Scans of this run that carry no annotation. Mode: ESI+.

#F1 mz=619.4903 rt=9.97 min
337.277|0.03,339.236|1.00
340.298|0.07,559.373|0.02
601.480|0.07,602.384|0.02

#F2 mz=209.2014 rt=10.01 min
82.990|0.02,109.005|0.03
121.132|0.03,123.119|0.09
135.007|0.07,138.975|0.25
141.082|0.02,149.012|0.83
150.136|0.02,151.185|0.21
153.192|0.05,163.078|0.11
166.156|0.08,167.035|0.55
177.160|0.03,182.201|0.13
190.939|1.00,192.129|0.10

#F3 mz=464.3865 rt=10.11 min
125.026|0.05,184.007|1.00
185.043|0.02,376.303|0.04
379.022|0.06,391.062|0.03
406.191|0.02,445.519|0.05
446.333|0.17,447.330|0.12
455.115|0.03

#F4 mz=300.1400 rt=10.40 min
84.072|0.05,86.018|0.07
111.024|0.11,157.143|0.06
167.964|0.05,172.194|0.16
208.161|0.05,240.137|0.08
241.103|0.36,241.951|0.10
252.085|0.05,254.264|0.04
264.332|0.12,268.196|0.24
272.262|0.08,279.255|0.07
282.192|0.65,283.194|1.00

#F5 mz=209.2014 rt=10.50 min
97.096|0.03,100.087|0.08
109.123|0.04,112.938|0.04
120.955|0.05,139.096|0.13
147.071|0.08,149.009|0.75
150.020|0.07,163.944|0.03
165.067|0.10,167.019|0.34
173.154|0.12,176.917|0.05
181.165|0.04,182.193|0.31
191.000|1.00,192.100|0.04

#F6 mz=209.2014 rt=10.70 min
70.932|0.04,110.020|0.06
122.117|0.03,137.027|0.07
138.105|0.08,139.094|0.28
148.978|0.61,151.086|0.15
151.916|0.03,153.115|0.11
163.096|0.14,167.052|0.40
173.076|0.09,177.214|0.05
181.086|0.07,182.125|0.29
191.084|1.00,192.106|0.09

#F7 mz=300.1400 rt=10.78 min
153.076|0.05,153.963|0.05
164.174|0.04,170.983|0.13
189.170|0.04,211.838|0.06
216.071|0.07,232.061|0.05
238.116|0.06,240.235|0.18
241.018|0.10,244.266|0.04
254.225|0.06,258.184|0.13
268.275|0.24,272.184|0.08
282.191|1.00,283.339|0.88

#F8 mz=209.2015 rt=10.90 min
83.005|0.09,89.115|0.05
98.998|0.06,121.112|0.08
133.142|0.08,137.037|0.06
149.079|0.65,150.075|0.05
150.935|0.12,162.965|0.07
165.165|0.07,167.032|0.52
173.079|0.06,178.145|0.04
181.107|0.10,182.169|0.68
191.100|1.00,192.198|0.03

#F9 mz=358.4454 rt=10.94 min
105.044|0.12,127.131|0.11
127.923|0.21,136.977|0.14
138.017|0.14,156.140|0.34
210.240|0.14,226.214|0.12
254.304|0.12,265.292|0.16
282.176|0.15,297.357|0.14
298.227|0.37,300.266|0.28
316.086|0.11,340.229|1.00
341.079|0.27,342.164|0.12

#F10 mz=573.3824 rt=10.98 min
123.042|0.19,170.818|0.16
195.100|0.25,241.214|0.15
293.211|0.20,295.225|0.61
311.296|0.23,321.242|0.39
554.350|0.57,555.437|1.00

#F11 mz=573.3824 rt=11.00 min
291.223|0.06,293.188|0.07
295.234|0.35,301.278|0.24
303.229|0.06,443.272|0.06
447.225|0.12,485.382|0.08
499.357|0.06,513.425|0.10
514.296|0.06,515.331|0.35
529.510|0.08,537.504|0.10
554.407|0.21,555.420|1.00
556.373|0.11,564.266|0.27

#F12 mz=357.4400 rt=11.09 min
111.003|0.13,136.940|0.15
151.975|0.14,197.038|0.31
201.252|0.20,209.111|0.39
225.068|0.19,246.291|0.17
265.247|0.16,269.136|0.18
283.118|0.47,293.011|0.13
296.222|0.26,297.121|0.46
299.165|0.20,313.231|0.29
339.075|1.00,340.233|0.23

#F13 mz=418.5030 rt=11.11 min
98.975|0.03,197.839|0.02
220.911|0.02,357.438|0.09
376.456|1.00,377.459|0.78

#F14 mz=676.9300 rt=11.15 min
356.433|0.02,357.439|1.00
375.450|0.19,376.456|0.21

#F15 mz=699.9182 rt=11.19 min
225.154|0.13,355.403|0.15
358.368|0.24,380.129|0.17
381.291|0.14,400.294|0.13
615.271|0.16,623.516|0.12
625.463|0.22,639.514|0.21
640.605|0.15,641.451|0.49
642.403|0.14,664.421|0.20
665.403|0.16,681.493|0.45
682.509|0.66,683.532|1.00

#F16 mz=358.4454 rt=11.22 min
92.119|0.15,156.152|0.19
191.132|0.39,198.020|0.18
200.860|0.15,224.095|0.23
244.161|0.19,285.177|0.29
291.194|0.38,298.064|0.85
300.136|0.28,310.007|0.16
315.035|0.18,319.969|0.24
326.225|0.37,328.347|0.21
337.228|0.25,341.233|1.00

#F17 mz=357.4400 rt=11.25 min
197.078|0.01,209.079|0.01
357.439|1.00

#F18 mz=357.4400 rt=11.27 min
122.954|0.11,129.103|0.16
136.989|0.17,197.033|0.33
209.073|0.58,244.166|0.13
247.207|0.12,265.163|0.24
269.096|0.30,283.149|0.33
296.897|0.39,301.209|0.20
321.011|0.24,325.330|0.13
328.937|0.15,339.296|1.00
340.223|0.43,348.826|0.12

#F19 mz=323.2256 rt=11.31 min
109.077|0.09,123.099|0.10
126.992|0.06,137.002|0.05
153.088|0.06,168.220|0.11
182.215|0.11,195.193|0.09
205.191|0.06,209.030|0.15
235.191|0.10,253.154|0.08
263.210|0.14,265.192|0.19
287.203|0.11,295.303|0.08
305.267|1.00,306.317|0.11

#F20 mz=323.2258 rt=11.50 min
111.095|0.12,123.040|0.08
125.050|0.09,150.930|0.06
163.121|0.06,179.037|0.07
180.973|0.05,195.051|0.05
209.216|0.17,224.225|0.08
235.153|0.09,263.243|0.29
265.216|0.11,277.233|0.07
279.084|0.06,287.247|0.09
305.364|1.00,306.317|0.10

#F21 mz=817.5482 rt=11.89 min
219.102|0.11,574.780|0.03
576.191|1.00,631.421|0.09
632.264|0.85,688.257|0.12
799.630|0.03,800.619|0.14

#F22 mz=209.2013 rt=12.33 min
94.052|0.03,95.101|0.05
103.005|0.04,115.150|0.02
116.926|0.02,122.973|0.03
126.922|0.03,139.182|0.10
147.163|0.03,148.951|1.00
150.849|0.03,153.094|0.14
163.124|0.08,167.207|0.18
169.100|0.03,177.136|0.06
191.063|0.72

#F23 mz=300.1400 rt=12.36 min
88.065|0.07,170.100|0.08
174.120|0.07,184.082|0.08
212.122|0.09,217.078|0.07
218.061|0.24,226.118|0.12
235.123|0.11,240.173|0.29
240.997|0.28,244.201|0.15
258.023|0.11,265.148|0.10
268.073|0.13,272.294|0.08
282.129|1.00,283.089|1.00

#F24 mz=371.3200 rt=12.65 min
110.967|0.07,128.918|0.41
146.924|0.37,177.047|0.02
221.015|0.02,241.060|0.29
257.796|0.02,259.087|1.00
283.150|0.02,311.117|0.03
313.239|0.03,353.267|0.07

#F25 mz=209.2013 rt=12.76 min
100.063|0.13,113.113|0.09
115.935|0.03,122.976|0.05
131.093|0.07,139.167|0.11
148.928|0.65,151.100|0.05
152.175|0.05,153.141|0.02
167.084|0.25,167.837|0.03
179.103|0.03,179.939|0.02
181.022|0.03,182.150|0.33
191.074|1.00,192.097|0.02

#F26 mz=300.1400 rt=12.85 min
81.081|0.05,89.068|0.04
99.112|0.06,106.007|0.06
110.097|0.04,113.125|0.06
154.072|0.14,186.103|0.07
195.119|0.07,212.249|0.16
213.111|0.05,241.270|0.08
257.977|0.06,258.972|0.08
262.280|0.05,268.267|0.13
282.303|0.84,283.200|1.00

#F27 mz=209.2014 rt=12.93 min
100.133|0.05,113.035|0.05
121.038|0.05,125.012|0.04
135.028|0.07,139.035|0.19
149.078|0.62,151.186|0.06
152.125|0.07,153.167|0.07
163.154|0.14,167.053|0.48
168.192|0.07,173.105|0.04
177.086|0.05,182.116|0.39
191.008|1.00,192.041|0.16

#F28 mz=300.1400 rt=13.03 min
100.110|0.04,172.211|0.06
186.110|0.12,212.169|0.07
213.262|0.07,214.939|0.05
237.133|0.09,240.186|0.05
241.081|0.20,243.297|0.07
253.025|0.11,254.254|0.12
255.183|0.04,268.271|0.23
271.281|0.08,272.261|0.15
282.225|0.54,283.116|1.00

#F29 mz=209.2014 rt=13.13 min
121.149|0.06,135.072|0.04
139.020|0.14,145.083|0.03
149.054|0.50,151.184|0.06
152.041|0.04,153.013|0.08
163.060|0.02,166.162|0.04
167.010|0.50,167.828|0.02
177.136|0.04,178.210|0.04
191.186|1.00

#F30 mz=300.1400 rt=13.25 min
109.929|0.11,173.197|0.07
199.226|0.07,201.082|0.08
225.995|0.10,230.218|0.08
236.253|0.06,240.248|0.18
241.100|0.38,242.138|0.11
244.223|0.09,247.215|0.06
254.186|0.07,264.954|0.07
268.195|0.06,282.162|0.59
283.170|1.00,283.982|0.11

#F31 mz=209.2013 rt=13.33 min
95.081|0.03,99.135|0.05
103.108|0.04,110.036|0.03
121.125|0.04,135.070|0.04
139.183|0.13,148.926|0.66
152.977|0.05,163.073|0.04
167.065|0.36,172.966|0.05
177.083|0.04,179.983|0.03
182.119|0.43,191.046|1.00

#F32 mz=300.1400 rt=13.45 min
123.147|0.07,127.018|0.04
161.927|0.05,169.986|0.05
185.880|0.06,212.216|0.05
214.790|0.04,222.067|0.05
240.273|0.15,240.995|0.11
244.253|0.11,254.229|0.04
258.280|0.17,268.228|0.19
269.321|0.05,272.236|0.05
282.240|0.73,283.232|1.00

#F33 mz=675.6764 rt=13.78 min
184.074|1.00,185.077|0.27
186.079|0.10,303.305|0.06
308.244|0.02,321.315|0.07
338.343|0.12,563.219|0.03

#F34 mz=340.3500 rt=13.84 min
97.075|0.02,128.036|0.02
164.031|0.02,165.174|0.02
199.144|0.03,228.139|0.02
241.243|0.03,242.123|0.03
255.067|0.02,256.287|0.03
270.252|0.03,284.280|0.03
298.269|0.02,303.230|0.04
304.231|0.13,305.221|0.48
322.246|0.21,323.230|1.00

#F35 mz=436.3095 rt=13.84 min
98.975|0.03,376.289|1.00
394.300|0.16,436.310|0.88

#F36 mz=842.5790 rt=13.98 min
357.024|0.26,376.398|0.19
453.671|0.16,522.081|0.22
564.213|0.17,602.465|0.20
625.186|0.17,688.659|0.20
739.742|0.33,750.074|0.19
757.229|0.73,779.197|0.26
781.847|0.22,783.449|0.28
784.878|0.34,824.567|1.00
833.206|0.52,842.588|0.51

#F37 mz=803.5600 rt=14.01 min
203.106|0.08,204.173|0.05
219.141|1.00,220.137|0.79
221.169|0.17,561.300|0.02
729.548|0.05,730.389|0.07
784.637|0.05,785.786|0.13
786.477|0.26

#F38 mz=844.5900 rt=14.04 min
282.308|0.29,520.565|0.57
521.625|0.50,650.628|0.26
712.390|0.33,713.232|0.31
716.453|0.34,758.715|0.39
759.831|1.00,780.251|0.33
781.259|0.45,784.463|0.72
785.491|0.66,786.510|0.31
788.533|0.66,825.895|0.51
826.733|0.66,827.700|0.77

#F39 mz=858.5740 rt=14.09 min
418.301|0.20,422.175|0.30
604.263|0.35,640.339|0.69
714.947|0.20,766.772|0.37
773.340|1.00,774.239|0.48
777.684|0.23,797.410|0.27
798.444|0.87,799.468|0.49
800.644|0.49,814.000|0.45
822.540|0.36,835.309|0.21
840.015|0.29,840.944|0.35

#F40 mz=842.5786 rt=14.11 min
301.279|0.25,465.354|0.46
487.294|0.49,606.583|0.50
612.254|0.35,615.554|0.36
624.767|0.53,698.442|0.49
702.153|0.28,757.541|1.00
778.920|0.27,782.692|0.54
783.314|0.33,783.989|0.27
784.788|0.26,796.255|0.26
806.795|0.28,824.663|0.45

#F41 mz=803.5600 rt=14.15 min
203.078|0.06,204.165|0.05
219.051|1.00,220.050|0.85
221.041|0.21,423.222|0.03
562.154|0.04,618.379|0.02
729.355|0.08,730.337|0.08
743.288|0.04,745.512|0.03
784.529|0.06,785.324|0.12
786.319|0.46

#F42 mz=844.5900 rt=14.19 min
502.441|0.28,520.508|0.33
558.000|0.32,562.269|0.20
730.129|0.19,732.625|0.21
750.342|0.20,758.979|0.67
760.205|0.55,784.318|1.00
785.409|0.91,787.304|0.19
788.470|0.49,798.290|0.18
800.274|0.21,825.792|0.51
826.788|0.68,832.289|0.23

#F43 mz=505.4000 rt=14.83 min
197.137|0.03,283.112|0.03
350.384|0.04,351.348|0.12
372.953|0.03,417.245|0.10
431.107|0.07,445.138|0.06
447.239|0.05,459.507|0.03
469.484|0.06,471.321|0.03
473.223|0.04,486.341|0.04
487.427|0.31,488.479|0.13
496.221|0.08,496.985|1.00

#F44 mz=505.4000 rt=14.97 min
211.050|0.06,283.070|0.06
297.101|0.08,319.669|0.06
351.403|0.07,357.095|0.06
403.405|0.06,417.131|0.10
431.214|0.13,437.871|0.06
445.296|0.21,447.211|0.09
469.249|0.17,486.467|0.06
487.349|0.55,488.307|0.19
496.719|1.00,497.327|0.46

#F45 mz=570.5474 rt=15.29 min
123.080|0.05,135.126|0.06
149.034|0.05,153.054|0.04
163.158|0.05,172.149|0.04
207.212|0.05,225.135|0.49
254.241|0.22,272.261|1.00
273.307|0.04,328.278|0.14
371.216|0.25,496.484|0.12
510.382|0.05,512.375|0.04
552.464|0.07,553.413|0.23

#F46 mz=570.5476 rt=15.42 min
121.004|0.03,123.038|0.06
134.977|0.10,137.091|0.06
149.144|0.06,151.029|0.03
153.078|0.03,158.130|0.03
172.199|0.03,207.162|0.06
225.138|0.49,254.236|0.21
272.236|1.00,283.262|0.03
328.262|0.16,371.149|0.08
496.397|0.11,553.374|0.10

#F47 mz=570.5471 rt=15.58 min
120.996|0.05,123.077|0.06
134.992|0.11,137.016|0.05
149.109|0.06,151.037|0.04
163.084|0.03,172.184|0.04
207.154|0.07,225.198|0.47
254.288|0.21,272.299|1.00
328.332|0.17,371.209|0.05
496.518|0.15,514.296|0.11
553.437|0.05,570.539|0.47

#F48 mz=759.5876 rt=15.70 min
184.152|0.95,281.176|0.46
283.151|0.28,417.302|0.20
639.430|0.20,671.485|0.32
674.252|0.61,683.269|0.22
685.484|0.31,699.404|0.51
700.719|0.23,701.582|0.37
716.809|0.24,723.650|0.28
727.677|0.25,740.931|0.21
741.615|1.00,742.622|0.36

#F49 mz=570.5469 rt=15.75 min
121.033|0.05,123.030|0.06
135.016|0.11,137.022|0.04
149.041|0.05,151.139|0.04
153.158|0.03,158.147|0.04
172.191|0.04,207.152|0.05
225.170|0.49,254.257|0.23
271.330|0.08,272.267|1.00
328.294|0.14,496.386|0.14
514.440|0.04,553.410|0.03

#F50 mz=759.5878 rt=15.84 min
184.002|0.95,267.000|0.25
474.792|0.25,489.323|0.23
502.413|0.22,504.046|0.22
570.305|0.25,618.927|0.37
621.433|0.25,699.508|0.52
700.394|0.69,701.369|0.93
716.518|0.29,723.447|0.31
729.539|0.34,740.998|0.37
741.642|1.00,742.560|0.51

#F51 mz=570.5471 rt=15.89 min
121.075|0.05,123.007|0.04
125.102|0.03,134.973|0.10
137.006|0.04,149.004|0.07
151.015|0.04,153.020|0.03
158.131|0.04,163.158|0.04
207.118|0.04,225.095|0.51
254.193|0.20,271.211|0.09
272.216|1.00,328.238|0.12
496.427|0.14,552.542|0.02

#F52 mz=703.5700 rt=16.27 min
184.015|1.00,185.021|0.27
186.022|0.10,684.478|0.04
685.549|0.12

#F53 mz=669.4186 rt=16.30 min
127.153|0.06,202.214|0.06
209.778|0.07,223.824|0.06
225.024|0.06,283.263|0.11
373.016|0.07,497.052|0.08
499.240|1.00,500.244|0.28
512.913|0.07,555.302|0.73
556.310|0.21,561.891|0.07
576.106|0.08,584.710|0.06
601.851|0.07,611.363|0.12

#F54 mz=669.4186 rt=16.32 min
311.193|0.09,370.713|0.06
451.504|0.06,544.447|0.21
545.493|0.14,581.304|0.07
584.721|0.05,610.454|0.11
611.461|1.00,613.173|0.11
624.418|0.05,633.530|0.09
634.555|0.06,637.525|0.07
650.476|0.06,651.560|0.22
652.615|0.10,660.270|0.12

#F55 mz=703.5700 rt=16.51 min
183.937|1.00,184.946|0.29
185.945|0.11,684.387|0.03
685.440|0.15

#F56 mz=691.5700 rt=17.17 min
125.000|0.03,184.073|1.00
185.077|0.27,186.078|0.12

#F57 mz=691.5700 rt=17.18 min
183.999|1.00,184.987|0.31
185.991|0.12,672.509|0.04
673.495|0.13

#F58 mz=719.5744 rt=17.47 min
183.988|1.00,595.419|0.17
701.530|0.18

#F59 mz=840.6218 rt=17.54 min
459.212|0.03,500.201|0.04
502.273|0.07,556.274|0.03
655.534|0.11,657.585|0.03
778.548|0.04,779.480|0.03
780.522|0.18,781.512|0.16
782.549|1.00,788.818|0.04
793.433|0.03,804.583|0.04
810.705|0.03,820.620|0.05
822.732|0.08,823.541|0.03

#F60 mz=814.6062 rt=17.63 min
104.107|0.04,125.000|0.05
163.014|0.02,184.074|1.00
185.078|0.05,319.195|0.03
342.309|0.03,443.254|0.04
502.329|0.35,503.333|0.11
504.345|0.07,524.312|0.06
526.327|0.04,599.503|0.03
629.550|0.03,785.440|0.03
796.566|0.05,797.578|0.03

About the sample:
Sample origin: Homo sapiens
MS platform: LTQ Velos ETD
Method: LC-MS/MS lipidomics positive mode
Clinical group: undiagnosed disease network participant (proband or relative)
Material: blood plasma
Data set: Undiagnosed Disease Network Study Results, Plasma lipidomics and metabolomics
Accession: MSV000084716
